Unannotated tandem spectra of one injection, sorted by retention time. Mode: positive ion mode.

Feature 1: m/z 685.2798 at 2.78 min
# Ion m/z|Rel. Int.
415.250|9999
177.110|2097
133.084|1587
416.257|1415
271.032|1044
89.059|987
107.070|477

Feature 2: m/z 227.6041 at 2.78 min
# Ion m/z|Rel. Int.
205.089|9999
161.062|4795
183.076|4626
207.053|4414
139.051|2735
163.026|2453
145.015|2031
208.056|987
142.999|973
181.037|804

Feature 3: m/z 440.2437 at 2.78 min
# Ion m/z|Rel. Int.
438.238|9999
437.234|6679

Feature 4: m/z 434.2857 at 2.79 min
# Ion m/z|Rel. Int.
415.253|9999
133.084|3606
432.279|3144
89.058|2759
416.256|2433
177.111|2093
221.136|643
417.258|474

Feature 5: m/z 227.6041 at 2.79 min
# Ion m/z|Rel. Int.
205.090|9999
183.076|5787
207.052|5064
161.064|3683
163.028|2992
189.040|2121
152.061|1315
181.038|1234
139.049|1184
145.015|1036

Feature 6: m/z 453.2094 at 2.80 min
# Ion m/z|Rel. Int.
451.213|9999
453.210|1676
393.208|1158

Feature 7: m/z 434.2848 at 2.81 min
# Ion m/z|Rel. Int.
415.253|9999
133.084|3574
89.058|2976
432.279|2871
416.257|2049
177.110|1824
221.136|574
417.258|550
371.227|481

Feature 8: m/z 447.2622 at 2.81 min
# Ion m/z|Rel. Int.
429.232|9999
103.037|3059
133.085|2917
430.234|2032
89.059|1741
393.210|1249
235.116|970
447.261|829
87.042|770
147.065|727

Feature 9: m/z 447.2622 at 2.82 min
# Ion m/z|Rel. Int.
429.233|9999
103.037|4353
89.058|2458
133.084|2387
393.209|2167
430.237|1437
177.110|1396
447.261|1256
147.063|1128
191.090|1052

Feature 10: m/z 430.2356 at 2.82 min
# Ion m/z|Rel. Int.
415.252|9999
89.058|4560
133.084|3945
177.110|1883
103.038|1573
416.258|883
221.136|848
147.061|507

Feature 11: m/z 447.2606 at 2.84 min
# Ion m/z|Rel. Int.
429.229|9999
103.038|5663
133.084|3332
89.058|3105
430.234|2749
177.111|2678
393.215|1449
447.261|1210
235.116|1131
87.042|1081

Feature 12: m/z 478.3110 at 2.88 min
# Ion m/z|Rel. Int.
459.279|9999
476.306|5908
133.084|3916
89.058|3300
460.283|2237
177.110|2092
221.136|706
461.285|511

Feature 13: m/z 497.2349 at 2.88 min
# Ion m/z|Rel. Int.
497.235|9999
495.242|8090

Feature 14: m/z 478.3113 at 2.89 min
# Ion m/z|Rel. Int.
459.279|9999
476.306|5463
133.084|3884
89.058|3278
460.283|2206
177.111|2110
221.136|673
461.285|483
265.163|409

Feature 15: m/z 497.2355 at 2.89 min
# Ion m/z|Rel. Int.
495.241|9999
497.236|9472

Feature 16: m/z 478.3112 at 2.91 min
# Ion m/z|Rel. Int.
459.279|9999
476.306|5878
133.084|3750
89.058|3205
460.283|2375
177.110|2014
221.136|699
461.286|544
265.162|454

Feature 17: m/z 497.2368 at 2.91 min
# Ion m/z|Rel. Int.
495.240|9999
497.236|2035
437.233|1036

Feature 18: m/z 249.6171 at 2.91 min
# Ion m/z|Rel. Int.
227.103|9999
233.069|7416
189.043|6010
207.051|4017
145.014|3060
205.087|2808
161.064|2276
174.070|1769
181.036|1657
163.026|1404

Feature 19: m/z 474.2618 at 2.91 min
# Ion m/z|Rel. Int.
459.279|9999
133.084|3838
89.058|3479
177.110|2042
460.283|1315
103.037|649
221.137|550

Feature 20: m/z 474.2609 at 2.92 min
# Ion m/z|Rel. Int.
459.279|9999
133.084|4101
89.058|3535
177.111|1932
460.284|1409
103.037|1156
221.136|708
87.043|442

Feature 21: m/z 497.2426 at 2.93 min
# Ion m/z|Rel. Int.
495.240|9999
437.234|1044
497.242|798

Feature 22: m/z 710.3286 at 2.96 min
# Ion m/z|Rel. Int.
613.341|9999
614.345|4130
133.084|1083
207.055|1016
187.127|767
119.041|745
291.075|745
251.077|722
595.349|722
628.320|722

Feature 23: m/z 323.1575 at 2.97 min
# Ion m/z|Rel. Int.
182.079|9999
164.069|6010
124.073|3459
136.074|2954
183.082|1043
165.075|731
323.158|412

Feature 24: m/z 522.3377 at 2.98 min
# Ion m/z|Rel. Int.
503.306|9999
520.332|9555
133.084|3354
89.059|2888
504.309|2389
177.110|1784
221.137|762
522.338|536
505.311|459
265.163|447

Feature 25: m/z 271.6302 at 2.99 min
# Ion m/z|Rel. Int.
249.115|9999
161.062|4003
227.102|3886
189.042|3187
233.068|3012
251.078|2682
207.053|2605
163.025|2264
196.084|2021
174.070|1992

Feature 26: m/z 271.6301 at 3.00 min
# Ion m/z|Rel. Int.
249.118|9999
233.068|4907
251.078|4725
183.076|3525
189.041|3001
196.083|2949
207.050|2871
145.016|2480
163.025|2140
161.063|1958

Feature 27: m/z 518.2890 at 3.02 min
# Ion m/z|Rel. Int.
503.306|9999
133.084|5380
89.058|4865
177.111|1999
504.310|1699
103.037|1308
265.161|708
221.136|632
147.064|493
87.042|471

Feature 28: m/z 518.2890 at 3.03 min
# Ion m/z|Rel. Int.
503.307|9999
133.084|5380
89.058|4868
103.038|1814
504.314|1706
177.111|1662
221.136|1006
235.117|1006
265.163|713
518.287|653

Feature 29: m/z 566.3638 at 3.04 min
# Ion m/z|Rel. Int.
564.358|9999
547.332|6967
133.084|4292
89.058|4099
177.110|1548
548.334|1543
566.363|593
221.138|400

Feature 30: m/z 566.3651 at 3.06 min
# Ion m/z|Rel. Int.
564.359|9999
547.332|6181
133.084|2597
89.058|2036
548.335|1706
177.110|1283
566.363|527
221.136|447

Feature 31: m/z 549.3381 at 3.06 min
# Ion m/z|Rel. Int.
547.332|9999
133.084|9071
89.058|7602
177.110|5854
221.136|1784
265.163|958
175.094|612
87.043|610
134.088|597
131.069|595

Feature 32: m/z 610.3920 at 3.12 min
# Ion m/z|Rel. Int.
608.385|9999
591.359|4282
89.058|1998
133.084|1997
592.362|1267
177.110|866
610.392|630

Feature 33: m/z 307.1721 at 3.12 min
# Ion m/z|Rel. Int.
144.076|9999
89.058|9374
164.069|8212
133.085|6249
166.090|5537
152.070|3750
134.088|3437
305.154|2455
138.088|2276
182.076|2187

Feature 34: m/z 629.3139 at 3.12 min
# Ion m/z|Rel. Int.
629.315|9999
627.320|3022
143.088|122

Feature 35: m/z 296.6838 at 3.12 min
# Ion m/z|Rel. Int.
133.084|9999
89.059|9457
177.111|4074
102.066|2396
124.080|2269
146.091|1693
221.138|1511
80.053|1468
155.098|1412
199.126|976

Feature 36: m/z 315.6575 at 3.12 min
# Ion m/z|Rel. Int.
315.657|9999
293.143|3586
251.080|2025
207.050|1717
233.065|1649
277.093|1423
145.016|1237
189.042|1003
271.129|973
89.058|949

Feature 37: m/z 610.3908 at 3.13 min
# Ion m/z|Rel. Int.
608.386|9999
591.359|4531
133.084|2234
89.058|1916
592.361|1496
177.111|922
610.391|590

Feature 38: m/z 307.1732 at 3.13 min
# Ion m/z|Rel. Int.
89.058|9999
166.089|7782
144.077|6586
133.086|5898
305.149|3623
188.101|3112
177.112|2065
164.069|1467
213.122|1407
263.120|1317

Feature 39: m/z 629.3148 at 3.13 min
# Ion m/z|Rel. Int.
629.315|9999
627.318|8315
569.316|565

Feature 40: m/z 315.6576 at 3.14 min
# Ion m/z|Rel. Int.
315.659|9999
293.143|5345
251.078|2080
277.096|1764
207.050|1693
196.082|1658
233.068|1535
189.042|1526
89.057|1272
161.063|1219

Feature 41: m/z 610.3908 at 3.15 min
# Ion m/z|Rel. Int.
608.385|9999
591.359|4419
133.084|2961
89.058|2364
592.362|1326
177.110|1011
610.387|648

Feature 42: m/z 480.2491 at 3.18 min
# Ion m/z|Rel. Int.
480.249|9999
478.208|599
180.082|539
89.058|527
472.206|479
218.008|444
91.052|432
134.049|420
177.111|420
251.044|360

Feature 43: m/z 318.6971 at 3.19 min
# Ion m/z|Rel. Int.
89.058|9999
133.084|9872
177.110|3725
102.067|3003
124.079|2995
155.097|2536
80.053|1575
221.139|846
146.092|789
199.124|757

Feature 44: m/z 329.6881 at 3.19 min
# Ion m/z|Rel. Int.
89.057|9999
133.085|6801
144.075|5449
166.090|4184
177.112|3679
188.100|2189
221.141|1127
210.113|901
217.104|901
285.160|815

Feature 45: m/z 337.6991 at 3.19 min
# Ion m/z|Rel. Int.
89.058|9999
166.089|8618
315.155|6039
207.051|5772
133.084|5580
329.184|4971
144.074|4494
277.096|3724
210.118|3057
177.111|3040

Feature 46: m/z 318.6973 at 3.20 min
# Ion m/z|Rel. Int.
89.058|9999
133.084|9301
177.110|3601
102.065|2661
124.080|2088
155.097|2002
80.054|1728
146.093|1305
111.070|699
221.135|648

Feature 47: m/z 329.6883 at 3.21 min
# Ion m/z|Rel. Int.
89.059|9999
133.084|9174
144.075|9149
177.111|5493
166.090|3288
221.137|2597
188.097|2069
255.138|1218
328.156|1058
261.131|1011

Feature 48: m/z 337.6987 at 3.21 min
# Ion m/z|Rel. Int.
89.057|9999
144.074|4889
315.153|4410
166.090|4152
207.054|2693
133.085|2473
218.100|2195
188.098|1919
177.109|1697
196.085|1697

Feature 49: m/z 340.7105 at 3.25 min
# Ion m/z|Rel. Int.
89.058|9999
133.084|8183
177.111|4001
102.066|2158
155.097|1885
124.080|1721
80.052|1302
221.138|1147
146.093|908
90.062|841

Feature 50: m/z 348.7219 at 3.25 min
# Ion m/z|Rel. Int.
89.058|9999
133.084|8915
177.111|5458
199.124|2108
155.097|2085
221.138|2042
144.075|1986
340.208|1825
80.053|1448
210.113|1000

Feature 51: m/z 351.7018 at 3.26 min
# Ion m/z|Rel. Int.
89.058|9999
144.076|5683
133.084|5395
166.090|3996
177.111|2917
188.102|2832
221.139|971
210.116|718
283.172|693
90.061|673

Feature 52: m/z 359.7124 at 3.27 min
# Ion m/z|Rel. Int.
89.058|9999
166.088|8639
133.084|7147
188.101|6220
351.200|5470
210.115|4490
232.129|4477
144.076|4013
177.111|3394
351.702|2569

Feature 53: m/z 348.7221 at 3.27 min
# Ion m/z|Rel. Int.
89.058|9999
133.084|6122
177.111|5302
166.088|2101
102.066|1597
221.137|1525
199.123|1180
80.054|1153
155.096|1007
87.042|768

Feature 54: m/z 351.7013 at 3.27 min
# Ion m/z|Rel. Int.
89.058|9999
144.075|6513
188.101|5595
166.089|5375
133.084|4065
177.109|2558
210.116|1139
221.135|1079
351.697|809
131.073|589

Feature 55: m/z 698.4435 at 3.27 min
# Ion m/z|Rel. Int.
696.438|9999
133.084|2768
679.410|2759
89.058|2673
177.109|1084
698.445|1056
680.414|980
221.138|475
87.041|462

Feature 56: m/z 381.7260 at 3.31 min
# Ion m/z|Rel. Int.
89.058|9999
133.084|8314
144.075|7307
166.088|6809
373.214|6207
177.111|4293
188.102|4117
210.116|3832
232.129|2566
221.139|1501

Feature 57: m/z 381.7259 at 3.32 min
# Ion m/z|Rel. Int.
89.058|9999
133.084|9186
188.102|5957
166.088|5822
373.213|5770
210.114|5593
144.075|5397
177.110|3294
362.725|1883
276.155|1847

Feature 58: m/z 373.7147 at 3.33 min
# Ion m/z|Rel. Int.
89.058|9999
133.083|6464
166.088|6176
144.076|5493
188.103|4633
177.114|2178
210.115|1656
232.129|1021
122.063|896
178.113|838

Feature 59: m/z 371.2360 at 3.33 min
# Ion m/z|Rel. Int.
89.059|9999
133.084|4956
177.110|4253
155.098|2585
166.088|2195
221.136|1529
199.123|1452
102.066|1271
188.103|1254
144.075|1194

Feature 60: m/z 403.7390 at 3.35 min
# Ion m/z|Rel. Int.
89.058|9999
395.225|5156
133.084|4992
188.102|4782
166.090|4721
210.115|3618
177.110|3484
144.075|2966
395.727|2109
232.130|2087

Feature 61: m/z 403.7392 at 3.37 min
# Ion m/z|Rel. Int.
89.059|9999
133.084|8282
395.226|7245
166.088|5293
188.103|4803
232.129|4077
177.110|3741
144.075|3571
210.114|3079
395.728|2814

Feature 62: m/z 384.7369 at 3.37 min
# Ion m/z|Rel. Int.
89.058|9999
133.085|9106
177.110|4929
124.078|2467
155.098|2176
102.066|1739
221.135|1468
80.053|1285
199.123|1116
146.092|765

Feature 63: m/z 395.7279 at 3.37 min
# Ion m/z|Rel. Int.
89.058|9999
133.085|6396
166.089|5805
188.101|3523
144.076|3017
177.109|2450
210.115|1701
90.063|873
134.088|798
178.116|792

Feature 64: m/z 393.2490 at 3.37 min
# Ion m/z|Rel. Int.
133.084|9999
89.058|9662
177.112|6396
166.088|2839
155.098|2668
199.124|1924
384.236|1715
80.054|1560
221.137|1245
144.074|1240

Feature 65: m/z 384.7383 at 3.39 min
# Ion m/z|Rel. Int.
89.058|9999
133.084|6913
177.111|5312
155.097|3025
80.053|1964
102.066|1572
124.079|1556
221.135|1251
87.044|1230
199.123|1088

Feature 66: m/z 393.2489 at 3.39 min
# Ion m/z|Rel. Int.
133.083|9999
89.058|9462
177.110|4931
144.075|2178
199.124|2038
221.141|1538
102.065|1214
384.728|1056
384.238|1019
166.093|954

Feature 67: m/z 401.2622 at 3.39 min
# Ion m/z|Rel. Int.
89.058|9999
133.083|5395
177.112|3647
188.103|3159
384.232|2595
144.078|2390
166.088|2358
155.097|2201
395.227|1478
221.140|1446

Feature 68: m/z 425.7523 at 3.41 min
# Ion m/z|Rel. Int.
89.058|9999
133.084|8665
417.238|6211
166.088|5444
188.102|4263
177.112|4245
144.075|3466
210.116|3129
417.741|2870
221.138|2699

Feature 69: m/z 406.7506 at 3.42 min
# Ion m/z|Rel. Int.
133.085|9999
89.058|9355
177.111|5029
155.098|2763
124.079|2436
102.065|1864
221.137|1647
199.123|1335
134.085|895
146.091|641

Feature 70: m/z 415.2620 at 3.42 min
# Ion m/z|Rel. Int.
89.058|9999
133.083|9696
177.111|7714
221.136|3506
144.075|2732
166.086|1742
406.249|1693
155.097|1623
199.123|1478
210.116|1424

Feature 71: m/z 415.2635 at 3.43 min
# Ion m/z|Rel. Int.
89.058|9999
133.084|9350
177.111|8481
155.098|2780
166.089|2771
199.125|2634
221.137|2573
243.151|2021
144.073|1578
103.036|1361

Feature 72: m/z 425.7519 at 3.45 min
# Ion m/z|Rel. Int.
89.058|9999
417.242|7880
133.084|7470
144.074|4987
177.111|3423
210.111|3059
124.079|2844
188.103|2409
103.036|2120
155.102|2024

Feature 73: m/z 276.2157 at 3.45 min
# Ion m/z|Rel. Int.
276.215|9999
118.084|3796
146.076|1019
164.088|1019
217.089|1005
232.190|783
186.184|694
268.168|517
244.833|487
133.097|443

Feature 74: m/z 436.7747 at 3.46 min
# Ion m/z|Rel. Int.
133.084|9999
89.058|8549
177.110|5043
144.075|3139
221.135|2837
435.220|2536
188.103|2014
210.116|1859
199.123|1850
166.088|1744

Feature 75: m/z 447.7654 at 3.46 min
# Ion m/z|Rel. Int.
89.058|9999
133.085|8310
439.251|6547
177.110|4746
210.114|3960
144.075|2920
166.088|2766
188.101|2125
439.751|2052
428.260|2016

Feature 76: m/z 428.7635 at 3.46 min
# Ion m/z|Rel. Int.
89.058|9999
133.084|9237
177.110|6796
155.098|4460
221.137|1887
102.066|1733
124.079|1651
199.125|1421
80.054|1293
87.042|990

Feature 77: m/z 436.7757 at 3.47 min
# Ion m/z|Rel. Int.
133.085|9999
89.058|9618
177.110|6596
221.136|2763
144.076|2517
166.089|2284
199.124|2231
188.101|2207
155.099|1767
243.152|1603

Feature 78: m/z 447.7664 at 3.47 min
# Ion m/z|Rel. Int.
89.059|9999
133.084|8949
439.254|7577
166.088|5893
177.111|4633
188.101|3432
144.075|2112
232.130|2102
428.262|1842
243.151|1721

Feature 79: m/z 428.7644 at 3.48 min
# Ion m/z|Rel. Int.
89.058|9999
133.084|9062
177.110|6972
155.098|3596
102.066|2568
199.121|2295
80.054|1479
146.092|1280
87.043|1069
124.080|1027

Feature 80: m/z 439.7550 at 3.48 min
# Ion m/z|Rel. Int.
133.085|9999
89.058|6933
177.110|4475
166.089|2824
188.103|2534
144.074|2232
210.117|1893
232.130|1758
221.135|1525
155.096|1213

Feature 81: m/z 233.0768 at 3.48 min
# Ion m/z|Rel. Int.
233.076|9999
186.188|1763
88.076|1323
186.165|835
120.063|788
172.953|788
185.115|696
228.957|696
119.082|557
217.109|533

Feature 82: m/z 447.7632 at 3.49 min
# Ion m/z|Rel. Int.
133.084|9999
89.058|8402
210.113|4055
439.252|3850
188.105|3462
177.110|3325
221.137|2573
195.093|2004
151.064|1846
232.130|1709

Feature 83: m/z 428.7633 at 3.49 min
# Ion m/z|Rel. Int.
177.110|9999
133.084|7275
89.058|7211
155.098|3166
90.062|2915
221.137|2600
146.091|2558
199.126|1510
124.077|1405
102.066|1383

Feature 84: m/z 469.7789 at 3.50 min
# Ion m/z|Rel. Int.
89.058|9999
133.084|8988
177.110|5429
461.266|5107
166.090|3630
210.115|3286
461.774|3169
188.101|3049
144.076|2986
221.139|2639

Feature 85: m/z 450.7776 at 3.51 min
# Ion m/z|Rel. Int.
89.059|9999
133.084|8329
177.111|6918
155.097|3383
124.080|2737
199.124|1878
221.136|1555
102.067|1522
146.094|1182
134.087|1131

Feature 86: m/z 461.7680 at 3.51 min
# Ion m/z|Rel. Int.
89.058|9999
133.084|8935
177.110|4697
166.091|3235
144.076|3015
188.101|2467
221.136|1836
210.115|1799
232.129|1246
134.087|989

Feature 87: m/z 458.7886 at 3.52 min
# Ion m/z|Rel. Int.
89.058|9999
133.084|8920
177.110|5947
188.102|2715
221.138|2646
199.123|2386
166.089|2374
144.075|1780
450.271|1094
457.232|955

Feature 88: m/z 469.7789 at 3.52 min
# Ion m/z|Rel. Int.
89.058|9999
133.084|8759
177.111|6513
461.265|5141
188.101|3957
166.089|3552
461.768|3283
232.128|3000
221.139|2274
210.114|2207

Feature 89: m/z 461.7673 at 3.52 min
# Ion m/z|Rel. Int.
89.058|9999
177.111|6396
133.083|6152
166.090|2971
188.102|2737
221.138|2340
144.077|1708
210.113|1535
124.077|1147
199.129|1138

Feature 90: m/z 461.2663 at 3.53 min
# Ion m/z|Rel. Int.
89.059|9999
133.084|8661
177.110|4968
166.089|4707
188.103|2868
221.137|2820
144.075|2195
124.078|1473
155.096|1339
199.128|1117

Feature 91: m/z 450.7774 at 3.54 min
# Ion m/z|Rel. Int.
133.084|9999
89.058|9525
177.112|5541
102.065|2473
199.122|1789
80.053|1368
186.121|1000
309.187|912
178.109|859
169.113|807

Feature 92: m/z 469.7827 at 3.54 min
# Ion m/z|Rel. Int.
89.058|9999
133.085|8456
177.109|6157
102.066|2248
155.098|2118
221.136|2079
461.264|1857
188.103|1816
166.087|1752
87.043|1699

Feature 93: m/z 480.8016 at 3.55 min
# Ion m/z|Rel. Int.
133.084|9999
89.058|8114
177.110|4650
221.138|2308
166.087|1858
479.246|1805
188.101|1534
199.124|1352
243.151|1192
155.099|1047

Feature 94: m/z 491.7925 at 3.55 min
# Ion m/z|Rel. Int.
89.058|9999
133.084|8612
483.278|5698
483.782|3930
177.110|3786
210.117|3108
144.075|2798
221.135|2627
232.127|2580
166.088|2546

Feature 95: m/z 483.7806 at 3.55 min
# Ion m/z|Rel. Int.
89.058|9999
133.083|7104
177.111|5800
188.103|4262
166.088|2917
210.115|2697
221.136|2379
199.124|2135
144.075|1931
232.127|1781

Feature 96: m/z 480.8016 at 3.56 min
# Ion m/z|Rel. Int.
133.084|9999
89.058|8500
177.111|6948
166.089|2595
221.135|2196
188.102|1949
210.115|1802
479.247|1669
199.124|1575
243.151|1565

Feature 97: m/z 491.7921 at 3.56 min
# Ion m/z|Rel. Int.
133.084|9999
89.058|6825
177.110|4265
188.102|4067
483.279|3847
483.778|3774
210.116|2546
221.139|2043
144.076|1949
254.141|1814

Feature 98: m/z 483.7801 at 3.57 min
# Ion m/z|Rel. Int.
89.058|9999
133.085|7323
177.111|4592
166.089|3840
144.078|2654
188.101|2141
199.119|1327
210.116|1136
80.055|1075
472.788|1045

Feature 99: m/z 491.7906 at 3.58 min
# Ion m/z|Rel. Int.
133.084|9999
89.059|8783
177.109|7411
221.136|3444
188.101|3303
155.097|3293
199.123|2881
210.114|2119
166.088|1609
243.149|1402

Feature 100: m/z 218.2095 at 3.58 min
# Ion m/z|Rel. Int.
218.209|9999
88.073|431
140.997|304
200.198|287
159.147|253
212.950|253
106.084|245
200.182|245
89.079|220
176.066|220

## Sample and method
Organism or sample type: Homo sapiens
Instrument: maXis
Study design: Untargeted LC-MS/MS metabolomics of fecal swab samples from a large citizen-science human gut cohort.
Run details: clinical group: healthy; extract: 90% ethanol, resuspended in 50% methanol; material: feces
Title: AmericanGut3K dataset
MassIVE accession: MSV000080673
